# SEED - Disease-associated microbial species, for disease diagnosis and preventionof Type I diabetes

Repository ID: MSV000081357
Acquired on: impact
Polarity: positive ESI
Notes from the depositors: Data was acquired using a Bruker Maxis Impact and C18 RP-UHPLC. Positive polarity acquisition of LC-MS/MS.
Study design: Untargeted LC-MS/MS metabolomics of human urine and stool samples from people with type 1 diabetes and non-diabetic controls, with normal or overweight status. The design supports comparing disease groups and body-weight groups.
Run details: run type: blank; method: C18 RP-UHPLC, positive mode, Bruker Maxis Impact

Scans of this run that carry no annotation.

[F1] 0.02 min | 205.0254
#	Peak m/z	Height
1	84.959	100
2	98.986	67
3	102.970	30
4	116.997	50
5	120.981	11
6	135.008	17
7	138.991	5
8	144.994	29
9	153.019	14
10	156.974	12
11	163.004	23
12	174.986	30
13	181.014	13
14	184.968	7

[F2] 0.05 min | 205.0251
#	Peak m/z	Height
1	84.959	100
2	98.986	45
3	102.971	12
4	116.997	29
5	120.980	6
6	135.008	19
7	138.963	6
8	144.993	20
9	153.019	10
10	156.973	7
11	163.003	23
12	174.987	16
13	181.015	10
14	184.969	7

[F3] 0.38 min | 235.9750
#	Peak m/z	Height
1	135.008	28
2	156.978	22
3	157.951	25
4	168.973	23
5	186.933	21
6	198.932	75
7	200.948	21
8	202.963	30
9	216.941	100
10	217.942	37
11	218.936	22

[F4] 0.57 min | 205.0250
#	Peak m/z	Height
1	84.959	100
2	98.986	54
3	102.970	21
4	116.998	35
5	120.983	7
6	135.008	28
7	138.964	5
8	144.993	26
9	153.019	9
10	156.979	9
11	163.003	26
12	174.986	31
13	181.013	10
14	184.968	12

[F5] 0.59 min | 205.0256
#	Peak m/z	Height
1	84.959	100
2	98.986	42
3	101.986	4
4	102.970	16
5	116.997	30
6	120.980	8
7	135.008	19
8	144.993	22
9	153.018	9
10	156.977	7
11	163.004	19
12	174.986	23
13	181.016	7
14	184.970	5

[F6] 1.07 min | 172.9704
#	Peak m/z	Height
1	84.960	13
2	97.009	6
3	114.091	100
4	134.939	6
5	142.987	11
6	156.961	6
7	170.964	5

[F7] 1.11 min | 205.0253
#	Peak m/z	Height
1	84.960	100
2	98.987	53
3	102.970	20
4	116.997	25
5	120.983	6
6	135.008	20
7	138.995	4
8	144.992	16
9	153.019	14
10	156.976	11
11	163.003	24
12	174.985	22
13	181.015	12
14	184.971	10

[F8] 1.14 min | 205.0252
#	Peak m/z	Height
1	84.959	100
2	98.986	54
3	102.970	21
4	116.996	35
5	120.982	11
6	135.007	25
7	138.965	6
8	144.992	17
9	153.019	10
10	156.975	10
11	163.003	27
12	174.986	35
13	181.014	8
14	184.968	13

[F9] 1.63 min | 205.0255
#	Peak m/z	Height
1	84.959	100
2	98.986	48
3	102.970	23
4	116.997	33
5	120.983	9
6	135.008	18
7	138.965	6
8	144.993	26
9	153.019	15
10	156.976	10
11	163.004	19
12	174.985	28
13	181.014	14
14	184.969	12

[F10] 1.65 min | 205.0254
#	Peak m/z	Height
1	56.966	5
2	84.959	100
3	98.987	71
4	102.970	21
5	116.997	43
6	120.981	9
7	135.009	31
8	144.993	26
9	153.019	11
10	156.974	14
11	163.002	31
12	174.985	35
13	181.012	15
14	184.971	12

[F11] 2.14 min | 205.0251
#	Peak m/z	Height
1	84.959	100
2	98.986	41
3	102.971	22
4	116.997	29
5	120.981	8
6	135.007	12
7	144.992	23
8	153.020	5
9	156.975	5
10	158.992	4
11	163.003	21
12	174.986	30
13	181.013	8
14	184.968	4

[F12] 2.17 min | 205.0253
#	Peak m/z	Height
1	84.960	100
2	98.987	60
3	102.970	29
4	116.997	39
5	120.980	10
6	135.008	34
7	138.964	7
8	144.993	25
9	153.018	7
10	156.975	19
11	163.006	20
12	174.985	35
13	181.014	13
14	184.970	9
